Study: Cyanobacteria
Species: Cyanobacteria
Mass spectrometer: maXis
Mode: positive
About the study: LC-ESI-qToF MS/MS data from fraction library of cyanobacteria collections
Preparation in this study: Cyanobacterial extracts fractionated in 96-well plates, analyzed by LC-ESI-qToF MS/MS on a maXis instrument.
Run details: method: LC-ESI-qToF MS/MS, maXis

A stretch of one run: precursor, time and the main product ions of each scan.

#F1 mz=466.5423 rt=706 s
242.2882 1000; 273.1797 967; 158.9629 884; 454.8919 884; 354.7955 766; 193.9971 750; 160.9642 734; 463.2719 734; 409.4459 683; 421.3356 650; 464.5227 633; 225.1827 617; 242.2597 617; 463.4947 583

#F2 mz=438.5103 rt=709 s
324.8699 1000; 265.2149 923; 242.1672 789; 186.9291 750; 231.8917 750; 433.5057 712; 237.0552 673; 371.2448 673

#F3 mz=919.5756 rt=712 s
227.0596 1000; 363.0995 501; 295.0828 469; 477.4924 330; 652.6002 307; 431.1223 304; 622.5831 292; 644.9041 274; 522.4575 251; 564.5472 251; 578.5648 236; 159.0431 227; 916.0979 227; 902.0158 218; 499.1373 212; 536.5070 212; 917.1399 212; 385.4170 209; 580.5605 204; 491.4841 201; 604.5612 201; 902.9962 195; 518.4852 189; 609.5568 186; 563.5388 174; 592.5468 174; 771.2073 174; 201.1530 171

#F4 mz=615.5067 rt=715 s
227.0585 1000; 517.6152 343; 431.1215 329; 613.8621 323; 613.7155 294; 317.3590 265; 588.0042 260; 318.3884 255; 413.0924 250; 611.7039 245; 612.7016 245; 136.1775 235; 187.1263 235; 299.3499 230; 612.4542 226; 613.8043 226; 244.0505 221; 363.9810 221; 517.7633 221; 234.1049 216; 499.7538 216; 534.0958 206; 353.2476 201; 368.4132 201; 584.6400 201; 612.8188 201; 567.1749 196; 613.6254 196

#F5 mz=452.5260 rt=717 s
227.0619 1000; 450.5241 756; 261.1499 678; 385.3568 622; 187.9989 534; 413.4662 534; 449.5443 534; 449.6794 534; 184.9810 522; 125.9838 511; 405.4402 489; 450.4438 456; 159.0359 445; 181.0676 445; 385.1518 433; 367.0833 422; 363.1044 411; 450.6934 411; 295.0903 400; 411.4312 400; 414.4533 389; 449.9538 389; 217.0257 356; 370.9920 322

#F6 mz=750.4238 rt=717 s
709.7160 1000; 711.7211 476; 710.7233 449; 712.7272 347; 694.6780 204; 159.0430 175; 494.8091 162; 747.1952 135; 431.1241 126; 615.7961 124; 227.0623 122; 236.2697 114; 556.6535 110; 748.2031 110; 748.2657 103; 748.0299 101; 495.8211 93; 259.2110 88; 295.0663 86; 618.8615 82; 747.9297 82; 461.4027 80; 296.0795 76; 321.0156 76; 448.1295 76; 616.8093 76; 625.1026 76; 409.2011 74

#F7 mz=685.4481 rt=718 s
615.7914 1000; 616.8036 544; 227.0590 336; 494.8076 195; 159.0397 167; 431.1165 133; 341.3020 128; 584.6448 121; 683.7623 121; 144.0694 118; 245.0751 118; 243.2893 115; 583.1630 115; 423.0952 113; 479.0856 113; 654.1843 113; 149.1265 110; 161.2091 110; 422.0306 110; 593.9287 110; 499.1228 108; 199.1833 105; 615.6872 105; 682.8233 105; 165.1331 103; 272.3224 103; 349.1440 103; 96.9684 100

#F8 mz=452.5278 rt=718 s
279.2687 1000; 317.9342 903; 385.3801 774; 365.8753 742; 450.6825 742; 159.0450 710; 450.7111 662; 413.4716 629; 363.1088 613; 161.0448 581; 227.0914 581

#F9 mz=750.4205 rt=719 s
709.7183 1000; 711.7238 791; 710.7226 520; 712.7287 224; 747.2137 170; 695.6843 154; 159.0400 125; 494.7942 100; 363.1001 93; 533.1306 84; 693.6775 80; 220.1844 77; 229.0668 70; 522.4965 70; 686.7547 68; 748.0390 68; 147.1854 63; 457.0513 63; 495.7953 63; 584.1442 63; 295.0769 61; 615.7930 61; 385.3396 60; 694.6860 58; 712.1290 58; 611.4698 57; 432.1395 56; 605.7724 56

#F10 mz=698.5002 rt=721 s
227.0583 1000; 431.1198 566; 499.1433 397; 567.1657 264; 363.1030 229; 159.0410 162; 696.9454 110; 695.9036 103; 228.0619 91; 312.7906 89; 321.0093 89; 671.4480 89; 421.0790 85; 460.1132 85; 696.2601 85; 160.0437 83; 419.0796 83; 667.0187 83; 202.8645 81; 435.4450 81; 696.0762 81; 562.3671 79; 363.1544 77; 695.8644 77; 505.5220 75; 665.7288 75; 153.1234 73; 500.1909 73

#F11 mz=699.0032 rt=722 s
227.0605 1000; 431.1219 776; 363.0964 368; 567.1540 325; 499.1398 293; 159.0373 194; 635.1993 151; 295.0821 109; 568.1909 99; 294.7527 92; 683.2256 90; 451.3795 89; 160.0438 85; 696.9811 83; 617.1409 75; 632.8981 75; 360.4244 73; 182.1413 71; 162.1892 69; 203.2504 69; 432.1334 69; 565.0948 69; 594.6581 69; 228.0617 68; 426.0616 68; 562.8963 68; 562.0983 66; 568.1516 66

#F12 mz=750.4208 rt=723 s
709.7245 1000; 711.7247 379; 710.7280 334; 712.7281 163; 713.7242 33; 227.0585 32

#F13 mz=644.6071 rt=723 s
227.0607 1000; 237.2202 911; 642.9161 836; 243.0386 791; 159.0480 732; 630.9272 732; 202.0545 716; 603.5908 686; 147.1544 642; 507.4492 642; 641.2557 642; 353.0395 627; 642.8771 627; 530.7995 582; 585.7975 567; 347.3431 537; 379.0898 537; 597.7648 537; 437.3961 523; 440.0107 523; 642.7337 523; 371.3485 507; 641.7517 507; 600.7587 493; 507.3579 418; 567.1703 388

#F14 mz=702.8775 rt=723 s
431.1219 1000; 227.0597 829; 159.0386 481; 363.1063 230; 567.1633 167; 499.1412 142; 702.8757 125; 497.1701 100; 295.0780 95; 345.3251 92; 501.1402 85; 635.1901 79; 699.3237 78; 699.8350 72; 135.9295 71; 401.4267 67; 161.0478 60; 229.0615 60; 402.4214 59; 494.8012 59; 158.9928 58; 569.1916 58; 663.7943 58; 533.5793 57; 638.4104 57; 670.2988 57; 331.7237 55; 433.1327 55

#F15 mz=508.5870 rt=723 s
353.2341 1000; 227.0605 865; 410.7828 536; 490.5368 536; 363.9710 474; 506.6109 474; 304.0121 433; 475.5421 433; 505.4912 423; 408.3854 392; 506.7710 392; 60.9708 381; 372.3520 371; 135.1183 361

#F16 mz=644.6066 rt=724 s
227.0577 1000; 235.1606 422; 602.2454 388; 642.8551 388; 447.0960 364; 479.3173 347; 254.0036 339; 641.2843 339; 377.1419 331; 498.5229 331; 603.5262 331; 177.0214 322; 195.1858 322; 641.7550 322; 301.2858 314; 330.3395 314; 540.6227 314; 593.7693 314; 159.0453 306; 361.3392 306; 530.7986 306; 642.7298 306; 641.8965 298; 347.3459 289; 640.9313 289; 642.9569 281; 628.8990 248

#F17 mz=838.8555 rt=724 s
227.0597 1000; 703.1962 469; 567.1595 311; 431.1179 233; 159.0385 187; 363.1014 175; 228.0611 161; 635.1839 158; 499.1508 153; 295.0881 101; 798.7164 93; 201.0452 74; 146.1922 73; 373.0086 71; 363.1656 70; 704.2121 68; 300.0741 67; 509.8461 67; 276.2133 64; 582.0249 63; 642.0716 63; 837.1373 63; 184.0376 60; 473.1392 60; 291.3341 59; 304.0220 59; 628.9824 59; 764.9600 59

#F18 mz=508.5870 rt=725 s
227.0557 1000; 506.8129 961; 165.2024 705; 133.1559 628; 396.9077 615; 163.0116 577; 418.4519 538; 453.9968 538; 253.9179 474; 318.9329 448; 439.3543 436; 506.7791 423; 499.1382 410; 371.3438 359

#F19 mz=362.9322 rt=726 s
227.0603 1000; 159.0394 546; 229.0682 131; 228.0708 80; 360.4425 69; 160.0434 67; 91.0184 64; 133.0960 62; 219.2077 62; 131.0620 60; 308.3134 59; 295.0664 52; 361.4009 49

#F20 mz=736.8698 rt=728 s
227.0587 1000; 431.1155 297; 363.0996 284; 228.0647 251; 159.0377 195; 499.1353 189; 201.0479 156; 703.2021 133; 674.8459 98; 405.3205 95; 735.0085 95; 567.1582 91; 259.1824 89; 734.1703 85; 669.9210 83; 364.1145 81; 687.9002 81; 733.7982 81; 569.1618 79; 569.9885 77; 355.0691 75; 500.1715 75; 513.0109 75; 265.0519 73; 469.1805 73; 668.8239 73; 670.7819 73; 673.9412 71

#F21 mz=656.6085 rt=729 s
227.0552 1000; 110.1240 496; 438.9914 457; 122.1609 433; 499.2074 433; 206.2470 394; 457.0602 378; 149.1752 370; 426.3405 362; 567.2020 362; 204.1651 347; 355.3206 347; 412.7615 347; 653.8220 347; 371.4106 339; 250.9949 331; 525.4454 331; 406.4115 323; 617.6693 323; 159.0376 315; 544.3460 315; 559.0948 315; 299.2956 307; 524.6901 307; 641.7888 307; 654.9539 299; 219.0221 291; 354.0570 291

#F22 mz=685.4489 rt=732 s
685.7698 1000

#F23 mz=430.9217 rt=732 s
227.0612 1000; 159.0411 262; 228.0674 104; 363.0984 69; 224.8060 50; 91.0219 49; 188.2046 44; 160.0516 39; 295.0961 31

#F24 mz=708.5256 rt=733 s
495.5023 1000; 663.7720 948; 551.5935 588; 664.7753 372; 607.6811 285; 496.5087 266; 552.5953 247; 439.4120 236; 608.6876 157; 665.7734 109; 440.4175 106; 227.0608 95; 705.7714 69; 383.3289 60; 404.3394 57; 431.1251 54; 667.7991 53; 553.6109 51; 706.4727 50; 405.1112 46; 346.3293 44; 704.7771 43; 644.9056 41; 695.6874 39; 665.8480 38; 689.8290 37; 345.3330 36; 434.1165 35

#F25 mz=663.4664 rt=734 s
495.5037 1000; 439.4117 715; 159.0394 639; 551.5907 617; 496.5009 455; 607.6789 390; 363.0948 379; 383.3300 271; 431.1203 267; 661.7688 253; 552.5860 249; 499.1233 209; 475.4937 199; 147.1953 191; 326.1554 191; 307.2656 184; 229.0642 180; 252.9907 177; 293.2743 177; 459.1695 177; 230.2318 173; 608.6847 173; 384.3331 170; 441.4185 166; 495.6777 166; 91.0166 162; 440.4182 162; 130.0544 155

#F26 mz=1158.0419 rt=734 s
494.8023 1000; 495.8041 601; 159.0403 128; 499.1394 116; 227.0605 114; 635.1942 88; 685.7564 82; 500.1602 62; 1134.3644 62; 295.0777 61; 414.1462 61; 431.1187 60; 670.5659 59; 703.8926 59; 322.6879 58; 496.8161 58; 244.0480 56; 735.5688 54; 657.9026 52; 771.2312 52; 1006.2662 52; 474.2876 50; 539.2258 50; 751.3544 50; 788.2225 50; 959.2791 50; 1125.8177 50; 261.2316 49

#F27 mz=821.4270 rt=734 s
685.7659 1000; 686.7706 268; 687.7636 165; 161.1813 127; 227.0617 112; 163.1984 99; 162.2043 95; 363.1012 89; 201.0508 86; 87.0215 80; 431.1240 75; 143.0112 70; 684.7380 60; 687.6659 60; 817.9371 60; 484.2904 58; 157.1483 57; 157.0555 56; 640.7407 56; 691.3881 56; 704.8041 56; 819.8741 56; 817.8688 53; 496.5735 52; 679.2031 52; 753.7849 52; 757.3967 52; 156.1337 50

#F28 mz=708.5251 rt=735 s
663.7723 1000; 664.7771 500; 495.5036 495; 551.5891 265; 607.6831 140; 496.5056 138; 665.7740 135; 439.4094 131; 552.5938 105; 608.6802 52; 227.0614 50; 497.5025 35; 440.4141 29; 383.3177 25; 666.7991 25; 159.0347 25; 644.8946 24; 705.7709 24; 704.7557 23

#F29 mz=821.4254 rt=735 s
685.7625 1000; 686.7639 456; 687.7670 251; 163.1980 130; 162.1903 117; 227.0560 115; 488.5883 93; 431.1227 85; 295.0830 70; 703.7932 70; 350.3849 68; 515.6948 65; 157.1533 63; 161.1821 63; 525.5397 59; 817.2398 59; 106.9215 58; 686.8754 55; 764.5226 55; 516.1573 54; 578.4982 54; 156.1978 53; 387.3032 53; 448.1391 53; 735.1721 53; 121.1329 51; 228.0581 51; 489.5737 51

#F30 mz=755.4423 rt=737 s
711.7198 1000; 685.7617 861; 712.7245 626; 686.7658 511; 710.7203 335; 713.7241 183; 687.7666 156; 227.0559 74; 688.7733 70; 753.7783 56; 159.0395 53; 695.6845 48; 431.1082 46; 714.7179 44; 631.0584 41; 149.0677 38; 241.0857 38; 694.6812 38; 363.1033 37; 696.6897 37; 431.1360 36; 489.4145 36; 709.6992 35; 715.7654 35; 237.2126 33; 655.6182 32; 317.2023 31; 347.0739 31

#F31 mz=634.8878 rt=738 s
363.0997 1000; 227.0581 831; 431.1188 723; 159.0389 260; 499.1386 251; 295.0762 167; 432.1267 107; 567.1566 92; 364.1014 89; 296.0792 84; 616.8943 65; 433.1161 54; 500.1431 53; 187.9686 50; 228.0600 50; 617.9013 49; 631.7420 47; 632.7288 41; 632.8237 40; 111.0344 39; 269.2751 39; 288.3573 39; 320.3807 38; 365.1097 38; 531.6873 37; 161.2038 35; 599.8666 35; 632.9197 35

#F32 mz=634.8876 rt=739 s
431.0181 1000; 363.0141 890; 227.0045 612; 159.0015 380; 499.0205 281; 567.0220 186; 295.0067 150; 432.0203 105; 616.7663 74; 433.0190 74; 228.0106 73; 262.3174 72; 364.0142 59; 631.7217 59; 500.0269 54; 617.7281 48; 264.3146 46; 501.0371 46; 604.9563 42; 207.1905 42; 619.3722 41; 632.7595 41; 312.0466 40; 448.9390 40; 365.0151 39; 631.5888 38; 151.0758 37; 586.6338 37

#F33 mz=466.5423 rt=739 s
220.1505 1000; 158.9617 871; 227.0081 726; 248.3021 661; 242.2912 645; 279.2550 629; 363.0061 613; 419.0802 597; 451.3590 597

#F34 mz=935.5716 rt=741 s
503.3651 1000; 693.4595 567; 504.3681 347; 694.4620 333; 227.0030 307; 277.2468 221; 505.3755 206; 606.4322 200; 607.4031 200; 534.3582 179; 608.4020 123; 635.0349 115; 431.0173 114; 476.3697 102; 477.3698 102; 771.0534 101; 547.3849 95; 563.3769 95; 552.3596 93; 520.3757 90; 295.0156 87; 696.4681 87; 465.3470 86; 695.4592 86; 363.0209 83; 560.4170 80; 499.0259 79; 493.3811 76

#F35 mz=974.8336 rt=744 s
226.9507 1000; 838.8384 577; 362.9261 549; 702.8653 505; 294.9373 384; 770.8583 350; 906.8340 289; 634.8749 243; 566.8909 238; 498.8984 165; 430.9135 146; 311.2467 121; 158.9602 112; 972.7915 109; 771.8507 98; 839.8453 92; 531.2135 90; 653.5150 87; 941.3054 87; 972.7213 87; 930.7441 86; 895.9471 82; 974.8293 82; 494.5762 81; 123.0389 79; 294.0407 78; 686.4351 78; 651.2465 75

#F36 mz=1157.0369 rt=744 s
494.5652 1000; 495.5718 480; 226.9502 195; 430.9129 164; 1157.0272 142; 158.9639 92; 496.5839 90; 425.2901 66; 1110.6826 66; 294.9322 62; 472.9015 60; 566.8926 60; 315.7840 58; 557.8579 58; 379.8843 57; 638.4047 57; 1108.8527 57; 270.9751 56; 494.7243 55; 1078.3253 55; 389.1930 53; 447.8918 53; 160.9728 52; 493.5434 52; 796.9545 52; 800.8081 52; 493.0149 51; 964.6765 51

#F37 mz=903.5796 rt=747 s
227.0064 1000; 363.0123 518; 703.0333 347; 431.0191 324; 635.0253 311; 499.0203 285; 771.0453 228; 839.0291 221; 885.7632 208; 636.0489 201; 158.9992 194; 295.0029 171; 772.0558 171; 886.7783 171; 228.0066 164; 825.7289 158; 567.0331 153; 773.0295 151; 625.4240 146; 854.7156 139; 809.7575 128; 301.2864 121; 420.9823 119; 826.7412 116; 521.3673 112; 370.2756 110; 489.0004 110; 853.7629 110

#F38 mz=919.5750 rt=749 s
227.0591 1000; 431.1190 308; 591.5408 282; 159.0409 247; 832.9384 242; 499.1458 224; 363.0991 208; 703.1957 208; 677.6241 195; 834.9827 192; 901.9863 179; 432.1314 171; 547.4965 155; 833.9539 153; 857.6395 153; 635.2025 147; 462.4785 139; 401.1558 134; 557.1254 134; 243.0635 131; 529.2504 131; 537.5222 131; 788.1487 131; 917.1331 131; 818.8777 129; 306.3250 126; 595.7272 124; 263.2454 121

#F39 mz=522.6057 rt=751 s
522.6067 1000; 226.9511 202; 520.5906 158; 185.9068 76; 408.7351 69; 355.0478 65; 483.8739 64; 489.6838 62; 490.0494 62; 377.7294 59; 520.8375 59; 184.8970 57; 320.8721 56; 331.8382 56; 258.0035 55; 388.8586 55; 270.3174 53; 305.8765 53; 496.3129 53; 270.2825 49; 352.3563 49; 469.4124 49; 519.5845 49; 419.3217 48; 254.2828 47; 492.5863 47; 200.9664 46; 249.9216 46
